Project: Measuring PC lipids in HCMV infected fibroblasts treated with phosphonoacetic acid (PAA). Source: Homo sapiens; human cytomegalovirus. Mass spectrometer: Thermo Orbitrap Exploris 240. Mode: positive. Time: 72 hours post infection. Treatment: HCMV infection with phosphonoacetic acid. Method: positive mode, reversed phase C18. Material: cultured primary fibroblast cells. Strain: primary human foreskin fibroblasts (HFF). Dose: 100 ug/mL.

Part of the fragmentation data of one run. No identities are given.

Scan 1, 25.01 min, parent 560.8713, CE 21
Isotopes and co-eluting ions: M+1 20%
|peak_mz|norm. int.|
|-----|-----|
|82.0229|19|
|157.0723|15|
|158.9645|17|
|203.0860|100|
|234.8354|15|
|262.2889|16|
|350.6790|16|
|400.3785|14|
|424.8983|20|

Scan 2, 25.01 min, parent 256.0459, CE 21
|peak_mz|norm. int.|
|-----|-----|
|70.9892|8|
|88.0754|10|
|89.0007|7|
|194.0093|52|
|203.0857|43|
|256.0455|100|

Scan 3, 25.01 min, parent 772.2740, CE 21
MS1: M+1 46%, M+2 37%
|peak_mz|norm. int.|
|-----|-----|
|92.9297|20|
|143.0882|19|
|203.0853|100|
|231.7903|20|
|236.9948|20|
|239.0948|18|
|296.7140|21|
|314.1342|21|
|521.9036|18|
|772.2785|21|

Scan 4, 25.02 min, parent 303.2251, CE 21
|peak_mz|norm. int.|
|-----|-----|
|51.3871|30|
|61.7043|29|
|65.5992|33|
|97.2594|30|
|102.1278|100|
|135.3611|28|
|141.8888|31|
|181.5027|33|

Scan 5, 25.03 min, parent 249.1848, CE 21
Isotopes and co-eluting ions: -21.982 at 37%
|peak_mz|norm. int.|
|-----|-----|
|128.8260|18|
|203.0852|100|
|249.1837|95|

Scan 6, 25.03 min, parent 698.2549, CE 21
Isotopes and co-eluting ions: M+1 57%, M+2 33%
|peak_mz|norm. int.|
|-----|-----|
|82.0736|18|
|88.9877|19|
|195.0744|18|
|200.9984|18|
|203.0850|84|
|221.0847|39|
|225.0429|45|
|239.0948|43|
|281.9378|17|
|295.1035|61|
|364.2516|17|
|369.1214|18|
|455.4680|15|
|501.3764|16|
|547.9470|19|
|698.2551|100|

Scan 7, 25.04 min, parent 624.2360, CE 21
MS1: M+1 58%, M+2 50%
|peak_mz|norm. int.|
|-----|-----|
|87.8722|32|
|168.9398|33|
|221.0847|50|
|239.0949|52|
|240.1408|34|
|273.8080|36|
|295.1023|62|
|312.7624|35|
|402.0281|33|
|481.8336|32|
|510.0152|40|
|551.7720|36|
|590.1500|39|
|624.2357|100|

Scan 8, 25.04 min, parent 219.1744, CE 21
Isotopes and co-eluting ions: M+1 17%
|peak_mz|norm. int.|
|-----|-----|
|73.9131|5|
|203.0853|34|
|219.1741|100|

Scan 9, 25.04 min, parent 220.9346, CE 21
|peak_mz|norm. int.|
|-----|-----|
|90.9767|100|
|128.1036|15|
|161.0965|21|
|170.8208|18|
|213.1866|15|
|220.9339|19|

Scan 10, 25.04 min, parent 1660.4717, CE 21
|peak_mz|norm. int.|
|-----|-----|
|153.7496|86|
|175.2278|81|
|179.4854|91|
|215.6239|81|
|236.2278|93|
|262.4479|78|
|327.3807|83|
|372.7173|93|
|411.9054|100|
|767.8441|89|
|854.1093|86|
|952.2369|84|
|1499.2343|86|

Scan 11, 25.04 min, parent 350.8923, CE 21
|peak_mz|norm. int.|
|-----|-----|
|203.0853|100|
|230.9330|13|
|282.9074|15|
|350.8912|15|

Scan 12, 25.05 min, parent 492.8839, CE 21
|peak_mz|norm. int.|
|-----|-----|
|78.9564|15|
|91.0180|15|
|102.1276|98|
|158.9640|61|
|197.8690|16|
|203.0854|100|
|492.8837|31|

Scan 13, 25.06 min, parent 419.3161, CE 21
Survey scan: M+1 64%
|peak_mz|norm. int.|
|-----|-----|
|55.7840|84|
|56.7050|85|
|75.4777|86|
|78.9583|86|
|224.1302|100|
|235.5827|98|
|251.9315|94|

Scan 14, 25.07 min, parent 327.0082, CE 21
|peak_mz|norm. int.|
|-----|-----|
|66.0444|15|
|109.9907|13|
|154.8532|14|
|203.0857|100|
|264.9831|14|
|272.3222|13|
|281.9154|14|
|315.8459|16|

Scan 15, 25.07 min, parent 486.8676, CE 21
|peak_mz|norm. int.|
|-----|-----|
|54.3854|15|
|57.5623|14|
|61.6257|13|
|62.9760|14|
|65.5262|14|
|70.2817|12|
|77.2541|13|
|89.7500|13|
|97.2666|16|
|119.7509|12|
|131.7287|13|
|145.3868|12|
|147.7595|16|
|176.7152|12|
|203.0853|100|
|311.3582|13|
|330.4935|13|

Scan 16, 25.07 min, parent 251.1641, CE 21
|peak_mz|norm. int.|
|-----|-----|
|98.9840|17|
|132.8520|16|
|203.0856|95|
|223.0758|31|
|251.1642|100|

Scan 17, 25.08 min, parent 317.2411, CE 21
|peak_mz|norm. int.|
|-----|-----|
|88.0762|42|
|102.1278|100|
|112.9972|40|
|138.9500|34|
|283.1822|35|
|299.1629|40|

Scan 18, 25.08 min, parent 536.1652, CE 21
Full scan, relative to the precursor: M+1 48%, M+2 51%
|peak_mz|norm. int.|
|-----|-----|
|59.0908|50|
|74.8732|38|
|126.8587|34|
|299.0615|77|
|415.0377|59|
|536.1653|100|

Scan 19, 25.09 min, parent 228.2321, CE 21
|peak_mz|norm. int.|
|-----|-----|
|84.0762|6|
|90.9698|6|
|228.2320|100|

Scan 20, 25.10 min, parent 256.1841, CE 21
|peak_mz|norm. int.|
|-----|-----|
|151.0535|2|
|194.0095|14|
|242.2779|2|
|256.1841|100|

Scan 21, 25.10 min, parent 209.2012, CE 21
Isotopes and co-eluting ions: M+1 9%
|peak_mz|norm. int.|
|-----|-----|
|62.9505|2|
|119.8964|2|
|138.1225|2|
|149.0234|2|
|161.1689|2|
|203.1746|2|
|209.2013|100|

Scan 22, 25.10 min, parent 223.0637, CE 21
|peak_mz|norm. int.|
|-----|-----|
|60.0558|10|
|106.0748|10|
|149.0232|12|
|161.9410|11|
|202.0778|67|
|219.9039|14|
|223.0633|100|

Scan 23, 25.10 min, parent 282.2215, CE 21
|peak_mz|norm. int.|
|-----|-----|
|182.0540|15|
|202.0775|100|
|203.0839|18|
|207.2044|13|
|278.8177|15|
|282.2212|81|

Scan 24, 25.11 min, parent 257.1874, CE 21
|peak_mz|norm. int.|
|-----|-----|
|51.0088|9|
|60.0349|10|
|181.2117|9|
|195.1261|13|
|202.0776|60|
|235.8488|10|
|257.1872|100|

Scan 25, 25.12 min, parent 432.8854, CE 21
|peak_mz|norm. int.|
|-----|-----|
|61.0555|12|
|64.0249|12|
|98.9844|26|
|124.0065|12|
|132.0840|13|
|202.0776|100|
|203.0831|13|
|278.2663|12|
|432.8868|23|

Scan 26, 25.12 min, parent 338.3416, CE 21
|peak_mz|norm. int.|
|-----|-----|
|70.2544|12|
|82.7879|13|
|90.6546|13|
|95.3953|13|
|113.5545|18|
|129.3331|13|
|202.0773|100|
|203.0835|16|
|338.3423|92|

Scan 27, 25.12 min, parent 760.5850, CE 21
|peak_mz|norm. int.|
|-----|-----|
|149.0451|49|
|184.0738|60|
|202.0777|100|
|203.0834|21|
|221.0855|41|
|239.0954|24|
|281.0516|28|
|299.0616|59|
|300.0639|21|
|301.0595|26|
|355.0700|43|
|357.0683|25|
|359.0272|24|
|361.0262|25|
|415.0364|23|
|417.0348|30|
|429.0913|20|
|430.0883|22|
|431.0859|29|
|503.5797|18|
|653.5952|18|
|760.5848|46|

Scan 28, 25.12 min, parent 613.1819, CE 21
|peak_mz|norm. int.|
|-----|-----|
|119.0383|18|
|202.0779|100|
|244.0407|19|
|338.0300|20|
|382.1248|18|
|404.7189|17|
|506.2455|19|
|613.1821|49|

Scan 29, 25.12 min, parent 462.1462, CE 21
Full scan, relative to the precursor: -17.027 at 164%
|peak_mz|norm. int.|
|-----|-----|
|151.8996|13|
|176.7918|15|
|202.0775|100|
|244.9571|13|
|285.9695|13|
|306.8610|16|
|427.2046|13|
|432.9165|12|

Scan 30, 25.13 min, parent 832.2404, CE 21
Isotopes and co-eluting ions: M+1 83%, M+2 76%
|peak_mz|norm. int.|
|-----|-----|
|149.0453|5|
|153.1551|5|
|202.0778|30|
|203.0835|10|
|208.1726|6|
|221.0847|10|
|239.0951|10|
|281.0515|10|
|299.0619|14|
|355.0696|69|
|359.0285|9|
|415.0366|9|
|832.2407|100|
